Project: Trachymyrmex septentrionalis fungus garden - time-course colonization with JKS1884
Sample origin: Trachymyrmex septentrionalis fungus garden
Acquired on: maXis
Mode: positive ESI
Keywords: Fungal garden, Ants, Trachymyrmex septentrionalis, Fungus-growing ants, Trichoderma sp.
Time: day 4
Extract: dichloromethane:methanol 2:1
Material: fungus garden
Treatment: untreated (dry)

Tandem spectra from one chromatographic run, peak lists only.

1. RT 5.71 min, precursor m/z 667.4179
121.0671 5
165.0531 7
166.0959 7
167.1090 8
179.1046 8
191.1043 10
195.0995 50
196.1086 9
207.0975 8
221.1144 54
222.1192 7
233.1142 5
237.1080 8
251.1249 17
263.1216 11
264.1252 5
287.2025 5
321.1813 36
322.1833 10
334.2092 8
337.2361 13
339.1918 19
349.1592 5
349.1880 7
351.2133 100
352.2224 16
353.2178 5
622.0224 8

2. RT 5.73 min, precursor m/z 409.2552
113.0230 8
156.0405 13
157.1007 6
169.0484 88
170.0532 6
183.0622 15
184.0695 5
197.0758 6
199.1137 5
199.1535 5
207.1143 7
209.1148 18
211.0919 14
224.1393 8
225.1100 34
226.1216 6
239.1264 8
239.1784 6
263.1552 5
265.1400 12
280.1636 100
281.1658 19
308.1945 40
309.2012 12
321.1633 13
374.2489 8
392.2465 9
397.2209 9

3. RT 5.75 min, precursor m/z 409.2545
169.0482 8
183.0591 4
209.1114 3
225.1093 6
226.1189 4
280.1629 12
293.1639 3
318.2443 3
321.1665 100
322.1666 11
397.2263 5
398.2299 4
409.2525 7

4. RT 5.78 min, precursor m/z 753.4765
156.0420 4
191.1003 4
195.0989 5
207.0974 4
221.1143 10
223.1301 5
225.1113 4
233.1129 6
247.0813 7
251.1298 5
269.1346 6
280.1661 18
281.1373 13
291.1529 5
293.1653 9
309.1669 8
321.1674 100
322.1685 23
351.1824 5
367.2079 20
368.2151 5
369.1944 6
391.2456 15
392.2520 15
409.2148 4
409.2567 30
410.2599 9
423.2755 4

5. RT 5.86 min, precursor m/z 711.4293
107.0133 7
166.0966 8
179.0692 4
179.1038 5
191.1040 10
194.1276 5
195.0996 61
196.1043 7
207.0997 12
221.1147 41
222.1220 9
233.1151 28
234.1176 4
249.1096 7
250.1184 5
251.1252 44
252.1278 5
279.1206 16
367.2076 100
368.2118 20

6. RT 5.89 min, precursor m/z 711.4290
107.0130 10
149.0596 3
163.1116 4
165.0905 3
166.0968 10
191.1045 9
194.1281 3
207.0987 9
221.1154 37
222.1185 6
233.1149 17
249.1105 4
250.1175 6
251.1254 32
252.1292 5
279.1200 14
365.2255 4
367.2078 100
368.2118 18
369.2115 4

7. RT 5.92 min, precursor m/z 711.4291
107.0126 25
109.0643 7
137.0963 8
165.0885 9
166.0983 11
184.0707 10
191.1053 12
195.0997 11
207.0982 13
209.1140 7
221.1142 53
222.1164 7
233.1144 26
237.1442 6
251.0876 7
251.1233 41
252.1300 11
265.1020 8
279.1191 12
299.1520 7
299.1987 7
331.1863 7
357.2447 6
365.2315 29
366.2312 8
367.2094 100
368.2124 17
475.2343 7

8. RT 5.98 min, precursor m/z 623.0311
269.9366 5
287.9469 4
289.9426 6
291.9392 5
331.9535 12
351.9597 7
353.9557 5
393.9696 22
395.9667 4
413.9766 14
415.9700 14
455.9861 19
457.9838 6
475.9922 21
477.9884 38
478.9857 5
540.0057 100
541.0084 11
558.0163 28
559.0206 4
623.0312 95

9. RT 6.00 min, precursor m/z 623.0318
287.9478 4
289.9429 5
290.9266 6
291.9394 4
331.9518 11
351.9584 8
353.9570 5
373.9630 4
393.9693 24
395.9661 4
413.9771 14
415.9714 14
455.9861 16
457.9837 5
475.9931 20
477.9884 37
478.9815 4
540.0052 99
541.0076 13
558.0162 29
559.0168 5
623.0303 100

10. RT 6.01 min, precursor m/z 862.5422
104.1098 24
184.0739 31
185.0785 3
459.2465 70
460.2480 17
461.2567 3
518.3196 100
519.3265 27
520.3230 5

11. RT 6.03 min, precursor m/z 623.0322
287.9475 4
289.9432 6
291.9389 4
329.9576 4
331.9537 14
351.9581 8
353.9520 4
373.9631 4
393.9696 21
395.9637 4
413.9761 15
415.9710 15
455.9864 19
457.9825 7
475.9919 24
477.9885 39
478.9876 5
540.0048 99
541.0075 11
558.0153 34
559.0198 5
623.0309 100

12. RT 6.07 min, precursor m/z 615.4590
301.2124 18
302.2176 4
319.2233 100
320.2259 19

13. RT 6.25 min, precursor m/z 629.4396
207.0954 4
247.1307 4
317.2071 100
318.2121 22
319.2151 6
335.2169 13
351.1844 4
369.1955 4

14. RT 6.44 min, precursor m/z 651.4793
166.0965 7
177.1254 57
178.1290 7
195.0995 7
195.1359 12
207.0992 6
221.1146 4
319.2240 10
337.2334 100
338.2369 20

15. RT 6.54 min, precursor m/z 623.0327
125.9926 4
269.9366 5
287.9481 4
289.9441 7
290.9269 4
291.9377 4
311.9471 4
329.9583 5
331.9523 14
333.9497 4
351.9592 10
353.9545 4
373.9639 5
393.9697 25
395.9655 6
413.9760 16
415.9722 16
455.9865 22
457.9844 7
475.9928 24
476.9928 4
477.9884 42
478.9919 5
540.0063 100
541.0066 12
558.0160 32
623.0321 90

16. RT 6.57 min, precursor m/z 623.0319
269.9376 4
287.9469 4
289.9444 5
290.9245 5
291.9365 4
329.9556 4
331.9531 12
351.9593 8
353.9532 4
373.9647 4
393.9708 18
395.9642 4
413.9777 11
415.9720 12
455.9871 19
457.9828 5
475.9937 21
477.9880 36
478.9868 4
540.0060 97
541.0087 11
558.0160 29
559.0193 4
623.0328 100

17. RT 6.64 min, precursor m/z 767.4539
184.0750 57
195.1000 20
207.0988 39
221.1193 25
223.1307 39
263.1238 31
279.1188 23
295.1542 20
323.1442 31
333.2027 60
335.1440 32
349.1613 43
389.2289 44
405.2271 20
407.2403 20
423.2345 62
435.2369 27
447.2336 26
449.2487 20
461.2496 62
517.3489 35
571.3555 21
573.3393 63
607.3422 71
608.3498 26
621.3622 21
699.4427 28
767.4557 100

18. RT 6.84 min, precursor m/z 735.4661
109.1066 8
149.1351 6
184.0752 100
185.0752 19
251.1216 7
317.2021 6
333.2018 8
335.2178 24
389.2257 6
391.2398 14
449.3051 6
463.2658 16
464.2695 6
491.2937 7
573.3762 15
575.3535 54
576.3594 18
577.3652 6
587.3263 11
589.3723 26
590.3646 7
601.3685 7
647.3778 17
685.4644 5
701.4536 17
702.4636 9
717.4382 6
735.4767 22

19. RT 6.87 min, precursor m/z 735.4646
121.1044 5
139.0385 5
173.1342 5
184.0739 100
185.0795 9
205.1171 5
263.1240 6
321.1696 5
323.1423 6
335.2178 37
336.2212 6
391.2414 11
407.2321 6
447.2391 6
461.2517 5
463.2633 12
464.2680 5
573.3770 24
574.3782 10
575.3547 43
576.3563 16
577.3592 5
589.3715 16
590.3730 7
647.3766 10
701.4610 16
702.4650 10
735.4717 17

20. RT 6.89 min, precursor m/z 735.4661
163.1124 5
184.0736 100
185.0781 6
195.0977 5
223.1291 7
225.0773 5
263.1280 5
335.2168 15
337.1968 6
389.2334 5
391.2406 21
463.2694 15
464.2748 5
549.3229 5
573.3738 7
575.3642 21
576.3610 10
577.3519 5
589.3635 11
590.3800 5
601.3672 5
645.3661 5
647.3879 6
649.3969 6
701.4591 15
702.4648 13
733.4448 6
735.4644 22

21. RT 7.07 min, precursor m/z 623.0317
269.9365 5
289.9427 7
290.9274 4
329.9580 4
331.9525 11
351.9600 9
353.9553 5
373.9626 4
393.9693 23
413.9753 13
415.9726 16
455.9873 18
457.9844 6
475.9913 21
477.9893 40
540.0056 98
541.0063 14
558.0175 34
559.0209 4
623.0319 100

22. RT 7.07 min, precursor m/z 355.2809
122.1058 5
123.1165 5
125.0015 4
135.0792 4
137.0986 4
143.0883 4
145.0963 4
153.0575 4
178.0699 5
181.1258 4
184.0756 6
189.1645 4
211.1856 5
226.1709 5
230.1388 4
239.2416 4
241.1453 4
242.1122 5
265.0867 5
284.3286 4
296.3334 9
297.3251 4
310.3187 4
337.3819 5
338.3431 5
338.3788 8
339.3820 5
355.2832 100

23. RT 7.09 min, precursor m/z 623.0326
269.9379 4
287.9490 4
289.9433 7
290.9241 4
331.9532 9
333.9510 4
351.9602 8
353.9549 4
371.9669 3
373.9659 5
393.9696 23
395.9667 4
413.9765 14
415.9720 17
455.9871 18
457.9823 6
475.9944 21
477.9878 38
478.9844 5
540.0065 91
541.0089 11
558.0159 30
559.0182 5
623.0320 100

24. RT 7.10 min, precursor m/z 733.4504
184.0740 100
185.0770 9
207.1003 4
209.1131 4
223.1310 4
253.1017 3
263.1237 8
279.1205 4
335.1483 6
335.2145 6
391.2066 3
391.2439 5
407.2401 7
423.2308 7
435.2361 6
447.2381 9
463.2651 6
475.2676 4
487.2686 20
488.2697 4
501.2825 4
557.3478 8
575.3590 11
576.3641 5
589.5584 7
590.5604 5
647.3757 3
733.4564 5

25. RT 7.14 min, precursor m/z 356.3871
296.3308 33
297.3333 9
338.3768 100
339.3807 22
354.3693 6
356.3867 19

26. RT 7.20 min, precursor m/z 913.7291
149.1324 4
163.1490 10
177.1645 5
189.1631 13
191.1801 100
192.1830 17
203.1797 54
204.1821 10
205.1951 16
207.1738 5
217.1954 7
221.1915 7
231.2101 7
235.1694 11
247.1694 7
249.1847 51
250.1887 8
263.1994 5
275.1994 3
393.3507 12
394.3557 4
411.3612 98
412.3638 26
413.3665 4
439.3561 98
440.3604 31
441.3615 4
457.3707 4

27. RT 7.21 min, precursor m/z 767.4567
184.0748 37
195.1002 14
203.1818 14
207.1049 7
209.1175 7
223.1321 9
229.1437 11
251.1222 12
277.1393 8
323.1494 14
333.2018 9
389.2274 11
407.2392 7
423.2346 25
433.2548 26
434.2535 9
435.2339 100
436.2424 27
437.2389 7
449.2502 41
450.2513 13
507.2584 20
561.3386 23
562.3506 11
595.3455 52
596.3452 26
765.5457 14
767.4617 13

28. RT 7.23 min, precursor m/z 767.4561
184.0744 100
185.0795 11
195.0997 11
203.1791 11
223.1340 10
229.1461 12
249.1044 7
251.1293 7
252.1293 8
263.1196 8
323.1463 17
405.2296 7
411.3641 8
423.2370 13
433.2572 7
435.2356 75
436.2338 12
449.2477 16
450.2495 8
461.2592 7
474.2517 7
507.2561 8
561.3385 17
562.3488 8
595.3443 34
596.3401 10
765.5353 48
767.4551 9

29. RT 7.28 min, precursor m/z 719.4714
109.1029 13
139.0367 15
153.0547 14
184.0746 100
209.1157 15
211.0593 15
223.1319 34
253.1034 16
263.1273 23
317.2021 17
319.1559 17
333.2038 24
335.2176 21
351.2186 13
362.1662 14
389.2283 14
391.2444 21
407.2442 24
463.2746 17
489.2747 16
505.3086 13
518.3685 17
543.2983 17
559.3593 13
577.5250 28
631.3817 72
632.3894 21
719.4633 33

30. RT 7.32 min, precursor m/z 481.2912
149.0574 2
355.2238 55
356.2278 12
357.2289 2
481.2911 100

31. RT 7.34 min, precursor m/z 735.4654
184.0737 30
207.0991 19
247.1301 14
263.1247 21
303.1544 15
317.2097 14
333.2039 20
335.2186 31
391.2430 27
423.2360 17
461.2546 15
463.2651 32
475.2684 18
485.2855 25
487.2655 100
488.2681 27
501.2794 41
517.3468 15
557.3454 24
559.2898 16
573.3724 15
575.3550 46
576.3575 16
589.3725 19
613.3730 26
647.3763 87
648.3788 36
735.4640 16

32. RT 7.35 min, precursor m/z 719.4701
184.0742 61
207.0997 15
263.1261 21
311.1488 15
333.1998 20
335.2162 24
375.1735 15
391.2447 26
407.2353 19
408.2495 14
445.2557 15
447.2781 16
463.2686 34
475.2643 14
487.2639 71
488.2646 17
557.3476 22
559.3596 87
560.3669 32
573.3785 37
575.3541 32
576.3521 20
577.5200 21
613.3738 20
631.3814 100
632.3871 33
685.4687 22
719.4667 33

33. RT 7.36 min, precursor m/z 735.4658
184.0735 87
207.0993 40
263.1243 61
277.1414 29
317.2066 34
333.2030 39
335.1464 29
335.2177 84
391.2455 42
405.2234 27
405.2598 35
407.2394 68
423.2336 66
435.2346 46
437.2481 28
447.2340 57
461.2479 32
463.2630 31
487.2650 93
501.2814 35
517.3512 26
557.3412 58
573.3698 33
575.3535 100
576.3615 37
589.3672 28
647.3752 67
648.3791 28

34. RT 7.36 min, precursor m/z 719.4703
184.0748 80
207.0985 21
209.1116 17
223.1290 23
263.1282 25
317.2066 16
335.2172 46
391.2482 24
405.2576 23
407.2403 29
423.2364 43
447.2354 17
449.2472 23
463.2665 35
487.2670 100
488.2692 23
557.3445 32
558.3439 21
559.3586 61
560.3632 29
573.3739 31
575.3533 58
576.3517 24
577.5156 38
631.3846 85
632.3826 27
685.4630 17
719.4738 28

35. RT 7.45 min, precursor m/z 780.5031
95.0883 3
109.1035 3
184.0737 100
239.2348 6
282.2795 3
313.2716 13
467.3713 4
479.3699 12
480.3733 5
493.3881 6
571.4725 8
572.4692 3

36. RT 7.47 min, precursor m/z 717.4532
184.0740 100
223.1301 17
263.1251 14
303.1575 20
317.2077 22
331.1861 11
335.2186 20
349.1651 16
349.1986 12
351.2085 11
373.2313 20
391.2418 21
405.2274 14
423.2376 11
431.2351 14
445.2542 11
447.2379 26
461.2456 12
487.2609 18
531.3347 13
541.2720 19
557.3464 24
571.3587 11
577.5153 33
611.3604 13
629.3674 70
630.3582 16
631.3727 13

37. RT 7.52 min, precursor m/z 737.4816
139.0391 34
153.0551 21
184.0741 100
211.0564 25
235.1303 31
239.1257 16
263.1274 21
267.1183 14
279.1152 18
295.1584 15
311.1434 24
323.1493 16
333.2017 17
335.1424 19
349.1687 18
391.2372 15
423.2368 20
433.2701 16
463.2687 39
475.2664 59
489.2852 20
517.3480 34
563.3560 43
573.3384 22
577.3695 22
590.3668 15
649.3975 16
737.4856 63

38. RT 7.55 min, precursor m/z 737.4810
139.0370 28
184.0738 69
207.1020 32
211.0567 68
221.1179 42
223.1312 54
239.1265 26
253.1046 35
263.1252 56
277.1407 32
311.1421 29
335.1449 43
389.2304 26
405.2232 26
407.2397 52
421.2492 24
423.2347 73
435.2397 31
447.2302 27
461.2515 30
517.3463 23
519.2586 30
563.3538 26
573.3402 32
577.3712 72
578.3777 32
607.3495 32
737.4786 100

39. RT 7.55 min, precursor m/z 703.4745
139.0386 10
184.0743 100
191.1030 9
223.1307 12
303.1604 9
323.1466 39
333.2022 9
335.2180 73
336.2228 14
391.2450 50
407.2440 16
450.2572 14
463.2704 22
477.2798 11
487.2676 9
491.2941 16
505.3158 10
519.3273 11
563.3560 10
573.3746 12
615.3859 99
616.3914 44
617.3921 17
659.2808 39
660.2924 35
685.4612 44
686.4603 15
703.4694 47

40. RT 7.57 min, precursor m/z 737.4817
184.0747 86
207.1005 66
211.0563 36
223.1295 52
253.1047 25
263.1246 61
322.1398 34
323.1469 22
333.2029 34
335.1449 54
349.1651 25
389.2308 32
405.2275 25
407.2374 46
421.2584 25
423.2340 100
435.2365 51
447.2328 78
461.2501 47
519.2548 31
559.3564 35
573.3370 55
575.3892 27
577.3741 83
578.3690 39
591.3859 31
607.3480 65
737.4827 90

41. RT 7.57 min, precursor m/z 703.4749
184.0740 76
205.1225 7
209.1175 7
219.1363 7
233.1485 11
240.0980 8
267.1208 10
323.1451 14
335.2185 56
336.2204 16
391.2479 35
392.2447 10
463.2655 31
464.2724 9
477.2776 7
487.2690 9
505.3136 9
520.3201 8
575.3575 38
576.3632 14
587.3923 10
603.3967 7
615.3869 100
616.3909 41
617.3853 9
685.4688 18
686.4789 8
703.4748 37

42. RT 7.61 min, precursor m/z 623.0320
125.9933 4
269.9358 5
287.9491 5
289.9422 6
290.9267 3
311.9463 4
329.9583 4
331.9529 13
349.9633 3
351.9594 10
353.9548 5
373.9631 4
393.9696 20
395.9640 5
413.9768 16
415.9722 14
455.9850 20
457.9819 7
475.9933 23
477.9888 39
478.9846 4
540.0066 100
541.0082 11
558.0168 35
623.0328 94

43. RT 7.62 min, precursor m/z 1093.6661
333.2020 13
335.1504 7
405.2211 9
443.2394 8
515.2603 7
529.2872 7
555.3270 8
559.3173 7
561.3333 8
585.3307 6
601.3409 6
603.3505 9
615.3459 8
715.4213 7
753.4531 9
755.4879 8
757.4515 6
771.4730 7
899.5511 7
933.5573 20
934.5576 11
947.5702 7
1005.5755 11
1006.5934 7
1059.6627 11
1090.6482 7
1091.6837 8
1093.6681 100

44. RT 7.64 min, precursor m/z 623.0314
289.9442 7
291.9360 5
331.9525 12
333.9459 4
351.9598 7
353.9557 5
393.9692 17
413.9749 14
415.9723 11
455.9864 18
457.9797 6
475.9939 20
477.9878 36
478.9839 4
540.0048 93
541.0083 10
558.0153 30
559.0187 4
623.0309 100

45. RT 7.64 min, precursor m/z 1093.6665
429.2229 5
447.2272 5
555.3224 8
573.3378 5
585.3375 7
587.3547 6
589.3375 7
615.3448 6
627.3552 9
641.3633 5
715.4311 6
741.4546 5
749.4337 5
753.4593 5
757.4520 5
787.4590 6
845.4580 5
899.5610 6
933.5552 25
934.5663 13
935.5619 8
947.5689 11
948.5659 6
1005.5762 9
1006.5744 5
1059.6737 9
1091.6538 7
1093.6661 100

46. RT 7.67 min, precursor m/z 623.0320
125.9938 4
287.9477 4
289.9432 6
290.9265 4
329.9596 4
331.9527 11
333.9481 3
351.9600 11
353.9534 4
373.9633 4
391.9754 3
393.9707 21
395.9682 4
411.9805 4
413.9752 15
415.9711 14
455.9879 18
457.9828 6
475.9917 23
477.9885 40
478.9863 5
540.0054 100
541.0075 13
558.0159 35
559.0231 4
623.0315 95

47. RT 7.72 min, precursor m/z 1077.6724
389.2345 7
431.2395 9
443.2427 8
477.2453 7
587.3457 9
589.3400 9
599.3528 8
601.3400 9
611.3467 8
613.3403 7
615.3505 8
627.3503 13
645.3620 9
659.3761 8
727.4451 10
755.4415 8
757.4376 9
757.4730 8
769.4573 8
769.4855 9
771.4771 13
773.4482 9
917.5646 13
918.5536 11
932.5865 8
934.5713 8
1075.6715 26
1077.6748 100

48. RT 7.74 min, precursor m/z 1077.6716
361.2053 15
433.2658 16
447.2320 22
459.2328 22
463.2738 21
503.2647 20
559.3204 19
561.2997 16
571.3550 15
587.3464 16
601.3490 24
625.3618 17
629.3701 19
697.4332 16
699.4455 17
713.4519 16
729.4641 17
771.4715 15
797.4572 16
841.5212 20
915.5754 32
917.5573 16
931.5646 15
987.5594 25
1041.6350 17
1074.6499 25
1075.6578 93
1077.6772 100

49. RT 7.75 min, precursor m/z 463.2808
106.0793 4
109.1082 3
113.1026 3
120.0191 3
127.1143 3
137.1185 3
147.0810 4
147.1025 5
147.1274 3
149.0637 3
151.0754 4
151.1106 5
165.0970 3
190.1299 3
191.0342 3
195.1441 3
196.1472 3
197.1415 3
221.1160 3
229.1508 3
234.1574 3
295.1733 3
355.2218 61
356.2229 13
357.2417 3
461.2115 3
461.3313 3
463.2803 100

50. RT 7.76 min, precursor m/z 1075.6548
119.0862 12
181.0455 12
223.1353 12
251.1290 12
259.1687 11
265.1374 16
305.1371 13
333.2086 11
335.1451 13
433.2204 13
447.2324 12
487.2781 12
557.3130 12
557.3589 11
571.3286 16
585.3427 11
601.3307 14
627.3459 12
633.3632 11
699.4139 11
711.4575 11
769.4517 12
915.5626 22
917.5479 12
929.5511 16
1041.6547 18
1073.6338 37
1075.6573 100

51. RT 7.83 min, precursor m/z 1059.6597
331.1909 32
353.1552 24
365.2016 29
389.2450 26
445.2643 26
501.3166 30
587.3599 27
589.3260 38
601.3575 24
627.3700 24
627.3931 30
643.3693 24
677.3962 24
683.4188 24
701.4794 26
717.4468 31
739.4454 29
741.4261 26
741.4551 33
753.4650 31
755.4668 29
899.5511 32
901.5614 45
902.5710 33
921.5635 24
971.5632 44
1057.6470 73
1059.6577 100
